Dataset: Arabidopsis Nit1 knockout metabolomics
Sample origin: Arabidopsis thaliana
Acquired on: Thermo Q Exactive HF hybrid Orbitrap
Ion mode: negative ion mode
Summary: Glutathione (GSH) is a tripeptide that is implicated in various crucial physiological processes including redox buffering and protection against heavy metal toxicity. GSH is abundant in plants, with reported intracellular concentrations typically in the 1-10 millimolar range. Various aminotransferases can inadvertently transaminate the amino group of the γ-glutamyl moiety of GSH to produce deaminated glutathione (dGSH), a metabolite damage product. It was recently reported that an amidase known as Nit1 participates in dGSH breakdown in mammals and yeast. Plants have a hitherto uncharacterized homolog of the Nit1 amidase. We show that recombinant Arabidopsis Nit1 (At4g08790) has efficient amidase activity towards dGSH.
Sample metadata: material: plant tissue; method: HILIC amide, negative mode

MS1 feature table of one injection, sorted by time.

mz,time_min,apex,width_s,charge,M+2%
171.0655,1.21,4.5e5,2,-,-
462.0061,1.22,2.6e6,2,1,-
337.7402,1.23,3.0e6,2,1,-
276.7994,1.23,2.6e6,2,-,-
531.6295,1.23,1.6e6,2,-,-
438.6496,1.23,1.4e6,2,-,-
327.9069,1.23,1.1e6,2,-,-
227.8301,1.23,8.5e5,2,-,-
253.8096,1.23,7.9e5,3,-,-
292.7735,1.23,7.7e5,2,-,-
440.6452,1.23,6.0e5,2,-,-
255.8332,1.23,5.8e5,2,-,-
315.8702,1.23,5.2e5,2,-,-
455.6479,1.23,4.3e5,2,-,-
434.6539,1.23,4.2e5,2,-,-
313.8389,1.23,4.1e5,2,-,-
296.9533,1.23,3.4e5,2,-,-
318.9321,1.23,3.1e5,3,-,-
224.8355,1.23,2.9e5,2,-,-
389.7115,1.23,2.7e5,2,-,-
563.5542,1.23,4.0e6,2,-,-
316.7392,1.23,2.1e6,3,-,-
471.6181,1.23,1.4e6,3,-,-
196.9756,1.23,1.1e6,2,-,-
318.7374,1.23,1.1e6,3,-,-
213.9635,1.23,1.0e6,1,-,-
198.0039,1.23,1.0e6,2,-,-
327.1802,1.23,6.7e5,3,-,-
448.6501,1.23,6.6e5,2,-,-
245.8041,1.23,5.8e5,3,-,-
473.6151,1.23,4.5e5,2,-,-
229.8336,1.23,3.2e5,3,-,-
169.0400,1.23,2.9e5,3,-,-
441.6905,1.23,2.9e5,2,-,-
623.3452,1.23,2.6e5,1,-,-
91.0024,1.24,2.0e6,2,-,-
344.7135,1.24,1.3e6,3,-,-
439.6937,1.24,7.2e5,3,-,-
379.6826,1.24,5.0e5,2,-,-
346.7107,1.24,4.0e5,3,-,-
293.0705,1.24,3.7e5,2,-,-
381.6795,1.24,3.6e5,3,-,-
371.7325,1.24,3.2e5,3,-,-
347.7583,1.24,3.0e5,3,-,-
98.0235,1.24,2.7e5,2,-,-
240.9966,1.25,6.5e5,2,-,-
287.7469,1.25,3.0e5,4,-,-
315.0296,1.26,2.9e6,2,1,-
177.0397,1.26,3.7e5,3,-,-
289.7439,1.26,3.0e5,2,-,-
248.9605,1.26,3.7e6,2,-,-
128.0342,1.26,2.7e6,3,-,-
212.9105,1.26,2.2e6,2,-,-
309.9013,1.26,1.8e6,2,-,-
264.9346,1.26,1.3e6,1,-,-
215.0194,1.26,8.8e5,2,-,-
241.9950,1.26,5.6e5,1,-,-
329.0128,1.26,5.2e5,2,-,-
299.9192,1.26,2.9e5,3,-,-
187.0242,1.26,2.7e5,3,-,-
91.0025,1.27,1.8e6,2,-,-
185.0350,1.27,1.5e6,2,-,-
261.0254,1.27,5.6e5,2,-,-
61.9870,1.28,2.9e6,2,-,-
508.9954,1.28,7.9e5,2,1,-
819.5284,1.28,4.9e5,2,-,-
291.0911,1.28,4.6e5,2,-,-
115.0390,1.28,4.2e5,3,-,-
242.1762,1.28,3.9e6,2,1,-
139.0390,1.28,3.0e6,2,1,-
129.0182,1.28,2.2e6,2,-,-
417.0598,1.28,2.1e6,2,1,27
444.0788,1.28,1.4e6,2,1,-
169.0135,1.28,9.0e5,2,-,-
300.9217,1.28,8.2e5,2,-,-
427.0886,1.28,7.8e5,2,-,-
127.0390,1.28,7.3e5,3,-,-
99.0076,1.28,7.1e5,3,-,-
215.1286,1.28,5.8e5,1,-,-
321.0618,1.28,4.9e5,2,-,-
111.0077,1.28,4.6e5,3,-,-
198.0403,1.28,3.7e5,1,-,-
363.0726,1.28,3.1e5,1,-,-
165.0219,1.28,2.8e5,2,-,-
791.4970,1.29,3.2e6,2,1,16
129.0183,1.29,2.0e6,1,-,-
221.0453,1.29,1.7e6,2,1,-
197.8075,1.29,1.7e6,6,-,-
208.9855,1.29,1.6e6,2,-,-
195.8104,1.29,1.3e6,6,1,-
236.0047,1.29,1.0e6,2,-,-
173.0084,1.29,7.2e5,2,-,-
124.0393,1.29,5.9e5,2,-,-
210.9826,1.29,5.2e5,2,-,-
781.4685,1.29,4.3e5,2,1,-
169.0499,1.29,3.6e5,2,-,-
85.0283,1.29,3.1e5,2,-,-
61.9870,1.30,3.3e6,2,-,-
101.0232,1.30,1.2e6,3,-,-
122.0349,1.30,9.2e5,2,-,-
196.9757,1.30,4.3e5,2,-,-
229.0352,1.30,4.1e5,2,-,-
343.0286,1.30,4.0e5,2,-,-
185.0086,1.30,3.1e5,5,-,-
154.9977,1.31,7.1e5,2,-,-
236.0962,1.31,4.7e5,2,-,-
180.0152,1.31,4.3e5,2,-,-
189.0664,1.31,3.3e5,2,-,-
171.0656,1.31,3.2e5,2,-,-
157.0498,1.32,9.5e5,2,-,-
277.0754,1.32,7.1e5,2,-,-
252.9005,1.32,6.6e5,1,-,-
209.9897,1.32,5.6e5,2,-,-
224.9532,1.32,5.2e5,2,-,-
255.8223,1.32,4.2e5,3,-,-
257.8193,1.32,3.9e5,3,-,-
128.0343,1.32,2.3e6,13,-,-
128.9819,1.32,1.2e6,3,1,-
201.1128,1.32,9.2e5,2,-,-
199.8045,1.32,8.1e5,6,-,-
93.0334,1.32,7.8e5,2,-,-
228.1604,1.32,6.7e5,2,-,-
152.0344,1.32,3.8e5,2,-,-
165.9994,1.32,3.8e5,1,-,-
242.9758,1.32,3.8e5,3,-,-
181.0136,1.32,3.4e5,5,-,-
131.0703,1.32,2.7e5,3,-,-
126.9518,1.33,1.4e6,2,-,-
508.9956,1.33,1.1e6,2,1,-
225.1131,1.33,8.5e5,2,1,-
321.0619,1.33,5.4e5,2,1,-
191.0014,1.33,3.4e5,2,-,-
279.9932,1.33,2.9e5,2,-,-
444.0788,1.34,2.9e6,2,1,5
193.0136,1.34,7.2e5,2,-,-
281.0668,1.34,5.3e5,2,-,-
134.8937,1.34,4.8e5,7,-,-
198.1131,1.34,4.5e5,2,-,-
224.8033,1.34,2.7e5,6,-,-
363.0726,1.34,2.7e5,2,-,-
397.0892,1.35,3.2e6,2,1,-
113.9947,1.35,6.6e5,2,-,-
198.0555,1.35,4.8e5,2,-,-
216.0665,1.35,3.0e5,1,-,-
199.0971,1.35,3.0e5,2,-,-
285.0190,1.36,3.5e6,1,-,-
315.0297,1.36,3.2e6,2,-,-
138.0551,1.36,2.5e6,1,-,-
88.9691,1.36,2.1e6,1,-,-
126.9040,1.36,1.6e6,2,-,-
173.0812,1.36,1.0e6,2,-,-
115.9196,1.36,6.1e5,5,-,-
182.0452,1.36,5.8e5,2,-,-
139.0060,1.36,3.9e5,2,-,-
341.1795,1.36,3.3e5,2,-,-
241.1082,1.36,3.2e5,2,-,-
190.0540,1.36,3.2e5,2,-,-
155.0341,1.36,3.1e5,2,-,-
82.9529,1.36,3.6e6,1,-,-
177.0398,1.36,1.8e6,2,-,-
91.0025,1.36,1.7e6,2,-,-
283.9818,1.36,1.7e6,1,-,-
279.0910,1.36,1.7e6,1,-,-
84.9500,1.36,1.4e6,1,-,-
115.0753,1.36,1.0e6,1,-,-
159.0655,1.36,1.0e6,2,-,-
285.9788,1.36,5.2e5,1,-,-
154.9977,1.36,5.1e5,2,-,-
112.9980,1.36,3.8e5,2,-,-
99.9246,1.36,3.6e5,2,-,-
166.0502,1.36,3.2e5,2,-,-
156.0294,1.36,3.0e5,2,-,-
84.0079,1.36,2.8e5,5,-,-
229.0352,1.36,2.6e5,3,-,-
173.0085,1.37,3.7e6,2,-,-
244.0616,1.37,3.4e6,1,1,-
200.0196,1.37,3.4e6,2,-,-
207.0118,1.37,3.2e6,1,-,-
115.0026,1.37,2.8e6,6,1,-
389.1247,1.37,2.8e6,1,1,-
117.0182,1.37,2.2e6,2,-,-
304.0830,1.37,2.2e6,2,1,-
340.0596,1.37,2.1e6,2,1,33
237.9938,1.37,1.5e6,2,-,-
227.9993,1.37,1.4e6,1,-,-
99.0076,1.37,1.4e6,2,-,-
288.9996,1.37,1.2e6,1,-,-
72.9918,1.37,1.0e6,2,-,-
419.1354,1.37,8.6e5,2,1,-
116.0494,1.37,8.1e5,1,-,-
313.0570,1.37,6.5e5,1,-,-
145.0133,1.37,5.9e5,3,-,-
111.0076,1.37,5.9e5,2,-,-
157.0134,1.37,5.5e5,2,-,-
112.9871,1.37,4.7e5,2,-,-
142.9977,1.37,4.1e5,2,-,-
339.9969,1.37,3.5e5,1,-,-
89.0232,1.37,3.2e5,13,-,-
153.0661,1.37,2.9e5,1,-,-
367.0787,1.38,2.8e6,2,1,-
429.1043,1.38,1.2e6,2,-,-
446.0947,1.38,9.7e5,1,-,-
419.0760,1.38,8.0e5,1,-,-
383.0989,1.38,6.7e5,2,-,-
172.0972,1.38,6.3e5,2,-,-
210.0083,1.38,5.0e5,2,-,-
281.1397,1.38,3.8e5,2,-,-
211.9876,1.39,3.6e6,2,1,13
207.0507,1.39,2.2e6,2,1,2
274.9840,1.39,8.6e5,2,-,-
160.8412,1.39,7.0e5,4,-,-
143.0340,1.39,5.8e5,2,-,-
132.8668,1.39,5.6e5,6,-,-
197.0218,1.39,4.4e5,3,-,-
621.4387,1.39,4.3e5,1,-,-
325.9811,1.39,3.5e5,1,-,-
275.0388,1.39,3.5e5,2,-,-
251.0409,1.39,3.3e5,2,-,-
195.0658,1.39,2.7e5,2,-,-
205.0350,1.39,4.1e6,2,1,1
128.9819,1.39,2.4e6,3,1,-
320.0626,1.39,1.8e6,5,1,3
245.0304,1.39,1.6e6,2,1,-
257.0669,1.39,1.3e6,2,1,-
197.8075,1.39,1.3e6,2,-,-
195.8104,1.39,1.1e6,2,-,-
187.8605,1.39,8.4e5,2,-,-
308.0263,1.39,8.2e5,2,1,-
371.0599,1.39,7.4e5,5,-,-
199.8046,1.39,6.6e5,2,-,-
162.8383,1.39,6.2e5,4,-,-
190.9279,1.39,6.1e5,8,-,-
189.8575,1.39,5.2e5,3,-,-
144.0293,1.39,4.8e5,4,-,-
146.9650,1.39,3.8e5,2,-,-
281.0072,1.39,3.7e5,5,-,-
214.8797,1.39,3.5e5,2,-,-
204.0510,1.39,3.4e5,3,-,-
359.0238,1.39,2.9e5,2,-,-
308.0626,1.40,1.5e6,2,1,-
281.0436,1.40,1.1e6,2,-,-
359.0600,1.40,5.1e5,2,-,-
190.0617,1.40,4.6e5,2,-,-
283.0406,1.40,3.1e5,2,-,-
185.0449,1.40,2.7e5,3,-,-
161.0447,1.41,8.8e5,3,1,4
654.1691,1.41,8.5e5,3,1,8
132.8668,1.41,6.7e5,4,-,-
65.6862,1.43,4.5e5,4,-,-
191.0192,1.43,2.8e5,18,-,-
101.0232,1.43,1.3e6,2,1,-
231.9316,1.43,9.4e5,20,-,-
418.0997,1.43,8.5e5,4,1,5
743.4885,1.43,7.9e5,13,1,-
111.0076,1.43,7.3e5,2,1,-
391.0807,1.43,5.6e5,4,1,27
73.0282,1.43,5.3e5,3,-,-
295.0825,1.43,4.6e5,4,1,-
401.1093,1.43,4.4e5,4,1,-
745.5039,1.43,4.1e5,7,-,-
197.0450,1.43,3.9e5,4,1,-
293.0437,1.44,1.4e6,5,-,-
98.0236,1.44,1.1e6,2,1,-
295.0405,1.44,4.7e5,6,1,-
101.9326,1.44,3.7e5,5,-,-
68.9944,1.45,5.1e5,3,-,-
165.0219,1.45,4.5e5,3,-,-
142.9976,1.47,1.8e6,4,1,-
173.0084,1.47,1.5e6,4,1,2
277.1230,1.48,1.1e6,3,1,4
113.0233,1.48,9.2e5,3,1,-
313.0999,1.48,6.0e5,3,1,32
340.1187,1.48,5.4e5,3,1,-
144.9225,1.49,1.3e6,5,1,-
115.9196,1.49,1.1e6,8,-,-
116.9274,1.49,9.8e5,19,-,-
239.0310,1.49,7.1e5,3,1,-
157.0498,1.49,6.1e5,8,1,-
101.9326,1.49,4.7e5,11,1,-
742.4769,1.49,4.4e5,17,-,-
134.8936,1.49,4.3e5,12,-,-
126.9040,1.49,4.2e5,3,-,-
99.9246,1.49,3.2e5,13,1,-
138.0550,1.49,2.9e5,3,1,-
117.0546,1.50,3.1e6,1,1,-
111.0440,1.50,2.5e6,3,1,-
257.8194,1.50,4.1e5,13,-,-
329.0518,1.50,2.6e5,2,-,-
255.8223,1.51,3.9e5,13,-,-
89.0232,1.51,2.6e5,3,-,-
126.9519,1.52,3.3e5,4,-,-
71.0125,1.52,3.2e5,6,-,-
178.0359,1.53,2.7e6,3,1,8
101.0232,1.53,8.0e5,8,-,-
165.0185,1.53,3.6e5,7,-,-
173.0812,1.54,5.2e5,6,1,-
208.9855,1.55,3.3e5,12,-,-
137.0234,1.56,1.5e6,4,1,-
99.0440,1.56,8.8e5,3,1,-
144.0446,1.56,6.9e5,3,-,-
143.0340,1.56,6.0e5,3,1,-
61.9870,1.56,3.4e6,4,-,-
115.0026,1.56,3.1e6,3,-,-
128.0343,1.56,2.2e6,4,-,-
129.0183,1.56,1.1e6,3,-,-
82.9529,1.56,8.8e5,4,-,-
145.0498,1.57,9.9e5,2,1,-
741.4734,1.57,9.7e5,17,-,-
210.0084,1.57,3.7e5,4,1,17
173.0197,1.58,8.1e5,4,1,-
139.0503,1.58,4.4e5,2,-,-
128.0343,1.59,2.2e6,9,-,-
195.8104,1.59,8.6e5,11,-,-
151.0392,1.59,6.0e5,5,1,-
197.0218,1.59,4.3e5,4,1,34
221.0453,1.59,3.6e5,5,1,-
161.0447,1.60,1.3e6,3,1,-
61.9870,1.61,3.2e6,3,-,-
83.0238,1.61,8.4e5,6,-,-
205.0350,1.61,7.2e5,13,1,-
164.0201,1.61,6.2e5,3,-,-
84.9500,1.61,5.4e5,6,-,-
72.9918,1.61,4.3e5,4,-,-
100.0029,1.61,3.0e5,2,-,-
197.8075,1.62,1.0e6,11,-,-
199.8045,1.62,5.0e5,11,-,-
184.0609,1.63,2.4e6,4,1,-
315.0296,1.63,2.8e5,4,-,-
235.9968,1.63,2.7e5,8,1,-
61.9870,1.64,3.0e6,4,-,-
129.0183,1.64,1.8e6,6,1,-
82.9529,1.64,1.7e6,5,-,-
186.1130,1.64,5.7e5,14,-,-
133.0132,1.64,3.6e5,17,-,-
226.0034,1.64,3.4e5,4,-,-
71.0126,1.65,9.3e5,4,1,-
101.0232,1.65,5.2e5,4,-,-
169.8333,1.65,1.1e6,2,-,-
167.8359,1.65,9.4e5,2,-,-
171.8308,1.65,5.6e5,2,-,-
285.0189,1.65,2.7e5,3,1,-
180.9229,1.66,1.2e6,3,-,-
182.9207,1.66,7.9e5,3,-,-
64.9445,1.66,4.5e5,1,-,-
425.1031,1.66,3.7e5,4,1,-
124.0393,1.66,2.8e5,6,-,-
236.7589,1.67,1.3e6,3,-,-
212.9018,1.67,1.0e6,2,-,-
82.9529,1.67,9.2e5,5,-,-
123.9010,1.67,4.6e5,4,-,-
280.8199,1.67,4.4e5,2,-,-
146.9615,1.67,2.9e5,2,-,-
278.8221,1.67,2.9e5,2,-,-
312.7988,1.67,2.9e5,2,-,-
234.7613,1.68,3.6e6,3,-,-
103.0389,1.68,3.1e6,2,1,-
230.7662,1.68,2.9e6,3,-,-
108.9345,1.68,2.3e6,2,-,-
100.9038,1.68,1.4e6,2,-,-
223.7981,1.68,1.3e6,3,-,-
189.8369,1.68,1.2e6,2,-,-
159.0654,1.68,1.1e6,3,1,-
187.8389,1.68,1.1e6,2,-,-
110.9327,1.68,1.1e6,2,-,-
159.8859,1.68,1.0e6,2,-,-
221.8003,1.68,9.8e5,3,-,-
225.7957,1.68,7.7e5,3,1,26
153.8776,1.68,6.9e5,2,-,-
161.8839,1.68,6.4e5,2,-,-
214.8996,1.68,6.2e5,2,-,-
197.8679,1.68,6.1e5,2,-,-
102.9009,1.68,5.7e5,3,-,-
199.8660,1.68,5.6e5,2,-,-
89.9398,1.68,5.5e5,2,-,-
155.8758,1.68,5.1e5,2,-,-
66.9427,1.68,4.9e5,2,-,-
233.8272,1.68,4.6e5,2,-,-
142.8957,1.68,4.3e5,3,-,-
191.8346,1.68,4.3e5,2,-,-
259.7832,1.68,4.3e5,2,-,-
200.9381,1.68,4.2e5,2,-,-
231.8292,1.68,4.2e5,2,-,-
186.9052,1.68,3.9e5,2,-,-
332.6604,1.68,3.9e5,2,-,-
73.0282,1.68,3.7e5,3,-,-
257.7854,1.68,3.5e5,2,-,-
198.8026,1.68,3.4e5,2,-,-
196.8048,1.68,3.1e5,2,-,-
202.9358,1.68,3.1e5,2,-,-
166.9767,1.68,3.1e5,2,-,-
330.6628,1.68,2.9e5,2,-,-
91.9380,1.68,2.9e5,2,-,-
239.9211,1.68,2.8e5,2,-,-
136.8619,1.69,3.3e6,4,-,-
138.8591,1.69,4.6e5,4,-,-
100.9025,1.69,4.1e5,3,-,-
175.0241,1.70,1.5e6,9,1,-
155.8732,1.70,4.2e5,5,-,-
155.0341,1.70,3.4e5,15,-,-
61.9870,1.70,3.3e6,2,-,-
